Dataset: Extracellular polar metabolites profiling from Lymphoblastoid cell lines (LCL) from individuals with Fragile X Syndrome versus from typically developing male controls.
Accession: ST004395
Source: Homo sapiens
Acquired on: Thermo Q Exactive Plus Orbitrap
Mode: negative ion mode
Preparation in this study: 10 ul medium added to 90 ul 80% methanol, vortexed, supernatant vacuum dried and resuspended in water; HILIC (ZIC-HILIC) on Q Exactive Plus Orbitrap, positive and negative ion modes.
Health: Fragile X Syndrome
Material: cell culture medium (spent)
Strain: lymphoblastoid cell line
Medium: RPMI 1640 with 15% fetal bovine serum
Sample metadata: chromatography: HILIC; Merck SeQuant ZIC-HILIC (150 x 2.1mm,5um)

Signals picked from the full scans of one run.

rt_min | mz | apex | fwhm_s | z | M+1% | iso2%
7.23 | 147.055 | 8.1e4 | 16 | - | - | -
7.23 | 100.003 | 8.0e4 | 6 | - | - | -
7.23 | 160.070 | 8.0e4 | 9 | - | - | -
7.23 | 190.061 | 7.6e4 | 13 | - | - | -
7.23 | 116.034 | 7.4e4 | 26 | - | - | -
7.23 | 220.083 | 7.0e4 | 4 | - | - | -
7.23 | 168.040 | 6.8e4 | 6 | - | - | -
7.23 | 294.111 | 6.5e4 | 4 | - | - | -
7.23 | 124.039 | 5.9e4 | 43 | - | - | -
7.23 | 108.044 | 5.5e4 | 22 | - | - | -
7.23 | 273.111 | 5.1e4 | 4 | - | - | -
7.23 | 150.888 | 5.1e4 | 6 | - | - | -
7.23 | 233.104 | 5.1e4 | 4 | - | - | -
7.23 | 231.088 | 5.0e4 | 7 | - | - | -
7.23 | 276.100 | 4.6e4 | 4 | - | - | -
7.25 | 99.007 | 3.0e5 | 16 | - | - | -
7.25 | 111.007 | 2.2e5 | 17 | - | - | -
7.25 | 142.916 | 2.0e5 | 17 | - | - | -
7.25 | 76.003 | 1.2e5 | 13 | - | - | -
7.25 | 77.968 | 9.6e4 | 52 | - | - | -
7.25 | 203.057 | 9.5e4 | 23 | - | - | -
7.25 | 115.050 | 6.2e4 | 13 | - | - | -
7.25 | 95.060 | 6.1e4 | 19 | - | - | -
7.25 | 126.030 | 5.8e4 | 22 | - | - | -
7.25 | 336.960 | 5.6e4 | 11 | - | - | -
7.26 | 224.979 | 1.2e5 | 11 | - | - | -
7.26 | 268.929 | 7.5e4 | 11 | - | - | -
7.26 | 357.032 | 5.8e4 | 11 | - | - | -
7.26 | 449.030 | 5.7e4 | 11 | - | - | -
7.28 | 134.888 | 2.6e5 | 7 | - | - | -
7.28 | 159.029 | 2.5e5 | 14 | - | - | -
7.28 | 134.900 | 2.5e5 | 6 | - | - | -
7.28 | 95.013 | 2.1e5 | 16 | - | - | -
7.28 | 182.031 | 1.6e5 | 21 | - | - | -
7.28 | 178.814 | 1.5e5 | 10 | - | - | -
7.28 | 176.816 | 1.1e5 | 6 | - | - | -
7.28 | 205.035 | 8.8e4 | 10 | - | - | -
7.28 | 226.976 | 5.4e4 | 10 | - | - | -
7.30 | 298.886 | 3.5e5 | 8 | - | - | -
7.30 | 296.885 | 2.4e5 | 13 | - | - | -
7.30 | 83.012 | 2.2e5 | 16 | - | - | -
7.30 | 141.018 | 2.2e5 | 14 | - | - | -
7.30 | 251.739 | 1.5e5 | 13 | - | - | -
7.30 | 300.883 | 9.3e4 | 7 | - | - | -
7.30 | 270.927 | 8.6e4 | 9 | - | - | -
7.30 | 193.035 | 7.7e4 | 14 | - | - | -
7.30 | 277.074 | 6.3e4 | 26 | - | - | -
7.30 | 484.000 | 5.6e4 | 15 | - | - | -
7.30 | 157.862 | 5.2e4 | 6 | - | - | -
7.31 | 294.885 | 2.0e5 | 11 | - | - | -
7.31 | 486.999 | 6.7e4 | 14 | 1 | 14 | 40
7.31 | 484.999 | 5.9e4 | 10 | - | - | -
7.31 | 447.032 | 5.4e4 | 11 | 1 | 28 | -
7.33 | 246.947 | 3.9e5 | 10 | 1 | 10 | -
7.33 | 253.737 | 3.2e5 | 13 | - | - | -
7.33 | 129.018 | 2.6e5 | 16 | - | - | -
7.33 | 292.888 | 2.2e5 | 7 | - | - | -
7.33 | 152.871 | 1.1e5 | 13 | - | - | -
7.33 | 299.685 | 1.1e5 | 10 | - | - | -
7.33 | 205.052 | 1.0e5 | 10 | - | - | -
7.33 | 235.800 | 7.7e4 | 14 | - | - | -
7.33 | 297.687 | 7.5e4 | 13 | - | - | -
7.33 | 302.885 | 7.4e4 | 6 | - | - | -
7.33 | 115.002 | 6.5e4 | 7 | - | - | -
7.33 | 110.999 | 6.5e4 | 10 | - | - | -
7.33 | 238.796 | 6.2e4 | 16 | - | - | -
7.33 | 291.092 | 6.0e4 | 10 | - | - | -
7.33 | 257.732 | 5.9e4 | 10 | - | - | -
7.33 | 295.887 | 2.0e5 | 13 | - | - | -
7.33 | 297.887 | 1.2e5 | 9 | - | - | -
7.33 | 300.888 | 1.1e5 | 11 | - | - | -
7.35 | 248.945 | 4.5e5 | 10 | - | - | -
7.35 | 255.735 | 2.5e5 | 11 | - | - | -
7.35 | 245.114 | 2.3e5 | 11 | 1 | 7 | -
7.35 | 230.801 | 2.0e5 | 11 | - | - | -
7.35 | 228.803 | 1.8e5 | 11 | - | - | -
7.35 | 232.801 | 1.4e5 | 9 | - | - | -
7.35 | 233.799 | 1.3e5 | 11 | - | - | -
7.35 | 346.912 | 1.1e5 | 7 | - | - | -
7.35 | 144.029 | 1.0e5 | 10 | - | - | -
7.35 | 164.038 | 8.7e4 | 6 | - | - | -
7.35 | 300.937 | 8.5e4 | 9 | - | - | -
7.35 | 304.935 | 6.5e4 | 9 | - | - | -
7.37 | 340.911 | 4.5e5 | 8 | - | - | -
7.37 | 168.017 | 4.2e5 | 11 | - | - | -
7.37 | 339.913 | 3.8e5 | 9 | - | - | -
7.37 | 336.914 | 3.3e5 | 9 | 1 | 6 | 83
7.37 | 197.021 | 2.1e5 | 14 | - | - | -
7.37 | 234.802 | 1.6e5 | 8 | - | - | -
7.37 | 124.014 | 1.1e5 | 14 | - | - | -
7.37 | 143.070 | 8.9e4 | 96 | - | - | -
7.37 | 306.936 | 8.8e4 | 9 | - | - | -
7.37 | 238.801 | 8.7e4 | 14 | - | - | -
7.37 | 325.897 | 7.5e4 | 10 | - | - | -
7.37 | 322.898 | 6.9e4 | 7 | - | - | -
7.37 | 298.687 | 6.4e4 | 10 | - | - | -
7.37 | 296.689 | 5.2e4 | 9 | - | - | -
7.38 | 341.912 | 2.7e5 | 9 | - | - | -
7.38 | 236.799 | 2.0e5 | 11 | - | - | -
7.38 | 254.736 | 1.8e5 | 8 | - | - | -
7.38 | 471.079 | 1.2e5 | 7 | 1 | 17 | -
7.38 | 343.910 | 6.8e4 | 9 | - | - | -
7.40 | 211.784 | 3.4e5 | 13 | - | - | -
7.40 | 102.055 | 2.2e5 | 20 | - | - | -
7.40 | 252.739 | 2.0e5 | 10 | - | - | -
7.40 | 344.914 | 1.7e5 | 9 | 1 | 20 | -
7.40 | 353.090 | 1.5e5 | 7 | 1 | 29 | -
7.40 | 362.956 | 1.2e5 | 10 | - | - | -
7.40 | 183.015 | 1.1e5 | 11 | - | - | -
7.40 | 250.741 | 1.0e5 | 10 | - | - | -
7.40 | 256.733 | 9.2e4 | 8 | - | - | -
7.40 | 328.897 | 8.0e4 | 10 | - | - | -
7.40 | 303.936 | 7.2e4 | 9 | - | - | -
7.40 | 326.896 | 6.3e4 | 9 | - | - | -
7.40 | 293.010 | 5.3e4 | 10 | - | - | -
7.40 | 555.155 | 5.2e4 | 9 | - | - | -
7.40 | 364.954 | 1.2e5 | 10 | 1 | 11 | -
7.40 | 470.083 | 6.5e4 | 9 | - | - | -
7.40 | 288.993 | 5.5e4 | 14 | - | - | -
7.42 | 212.782 | 2.6e5 | 10 | - | - | -
7.42 | 184.822 | 2.3e5 | 13 | - | - | -
7.42 | 318.010 | 1.4e5 | 7 | - | - | -
7.42 | 134.902 | 1.0e5 | 7 | - | - | -
7.42 | 118.898 | 8.5e4 | 11 | - | - | -
7.42 | 154.061 | 8.2e4 | 17 | - | - | -
7.42 | 146.081 | 7.5e4 | 7 | - | - | -
7.42 | 236.804 | 7.0e4 | 14 | - | - | -
7.42 | 172.829 | 6.9e4 | 10 | - | - | -
7.42 | 363.958 | 4.8e4 | 9 | - | - | -
7.42 | 361.007 | 2.1e5 | 8 | 1 | 16 | 5
7.44 | 282.034 | 4.0e5 | 9 | - | - | -
7.44 | 180.826 | 2.3e5 | 13 | - | - | -
7.44 | 368.125 | 2.0e5 | 7 | - | - | -
7.44 | 238.960 | 1.7e5 | 7 | - | - | -
7.44 | 172.841 | 1.3e5 | 11 | - | - | -
7.44 | 236.963 | 1.3e5 | 11 | - | - | -
7.44 | 174.839 | 1.3e5 | 24 | - | - | -
7.44 | 325.095 | 1.0e5 | 10 | - | - | -
7.44 | 360.011 | 6.4e4 | 9 | - | - | -
7.45 | 473.095 | 5.9e4 | 9 | 1 | 17 | -
7.47 | 260.998 | 2.5e5 | 16 | - | - | -
7.47 | 210.931 | 2.2e5 | 20 | - | - | -
7.47 | 160.841 | 1.9e5 | 26 | - | - | -
7.47 | 169.831 | 1.8e5 | 30 | - | - | -
7.47 | 157.862 | 8.4e4 | 6 | - | - | -
7.47 | 176.836 | 7.9e4 | 11 | - | - | -
7.47 | 293.055 | 5.5e4 | 9 | - | - | -
7.47 | 118.000 | 4.8e4 | 9 | - | - | -
7.49 | 182.824 | 4.2e5 | 14 | - | - | -
7.49 | 262.996 | 2.5e5 | 13 | - | - | -
7.49 | 140.871 | 2.0e5 | 19 | - | - | -
7.49 | 152.046 | 1.5e5 | 30 | - | - | -
7.49 | 184.858 | 1.2e5 | 17 | - | - | -
7.49 | 229.084 | 1.0e5 | 6 | - | - | -
7.49 | 198.954 | 8.6e4 | 12 | - | - | -
7.49 | 233.924 | 8.5e4 | 16 | - | - | -
7.49 | 191.019 | 7.9e4 | 23 | - | - | -
7.49 | 267.100 | 7.7e4 | 4 | - | - | -
7.49 | 126.030 | 7.0e4 | 6 | - | - | -
7.49 | 231.088 | 6.8e4 | 4 | - | - | -
7.49 | 312.909 | 6.7e4 | 14 | 1 | 19 | 33
7.49 | 273.111 | 6.0e4 | 4 | - | - | -
7.49 | 259.095 | 5.4e4 | 4 | - | - | -
7.49 | 227.069 | 5.2e4 | 13 | - | - | -
7.49 | 258.100 | 5.1e4 | 4 | - | - | -
7.49 | 245.079 | 5.0e4 | 4 | - | - | -
7.49 | 252.066 | 4.9e4 | 6 | - | - | -
7.49 | 256.095 | 4.9e4 | 4 | - | - | -
7.49 | 268.095 | 4.7e4 | 4 | - | - | -
7.52 | 97.003 | 4.2e5 | 14 | - | - | -
7.52 | 131.889 | 2.7e5 | 16 | - | - | -
7.52 | 195.010 | 2.0e5 | 13 | - | - | -
7.52 | 220.101 | 1.7e5 | 13 | - | - | -
7.52 | 286.047 | 1.6e5 | 6 | - | - | -
7.52 | 140.009 | 8.6e4 | 12 | - | - | -
7.52 | 268.902 | 8.4e4 | 16 | - | - | -
7.52 | 234.921 | 7.8e4 | 14 | - | - | -
7.52 | 258.921 | 6.8e4 | 9 | - | - | -
7.52 | 88.996 | 6.2e4 | 17 | - | - | -
7.52 | 209.934 | 5.8e4 | 10 | - | - | -
7.52 | 127.075 | 5.6e4 | 9 | - | - | -
7.52 | 116.003 | 5.6e4 | 6 | - | - | -
7.52 | 377.086 | 5.4e4 | 19 | - | - | -
7.52 | 144.066 | 4.7e4 | 7 | - | - | -
7.54 | 176.858 | 3.4e5 | 19 | - | - | -
7.54 | 182.856 | 2.6e5 | 17 | - | - | -
7.54 | 129.892 | 2.5e5 | 16 | - | - | -
7.54 | 180.855 | 2.2e5 | 16 | - | - | -
7.54 | 280.997 | 1.3e5 | 15 | - | - | -
7.54 | 346.928 | 1.2e5 | 14 | - | - | -
7.54 | 172.957 | 1.0e5 | 19 | - | - | -
7.54 | 133.886 | 9.8e4 | 9 | - | - | -
7.54 | 287.042 | 9.8e4 | 14 | - | - | -
7.54 | 158.033 | 7.6e4 | 14 | - | - | -
7.54 | 255.837 | 4.7e4 | 9 | - | - | -
7.54 | 270.899 | 4.7e4 | 14 | - | - | -
7.54 | 267.035 | 1.8e5 | 13 | - | - | -
7.56 | 116.024 | 2.2e5 | 4 | - | - | -
7.56 | 219.051 | 2.1e5 | 16 | - | - | -
7.56 | 179.856 | 1.9e5 | 16 | - | - | -
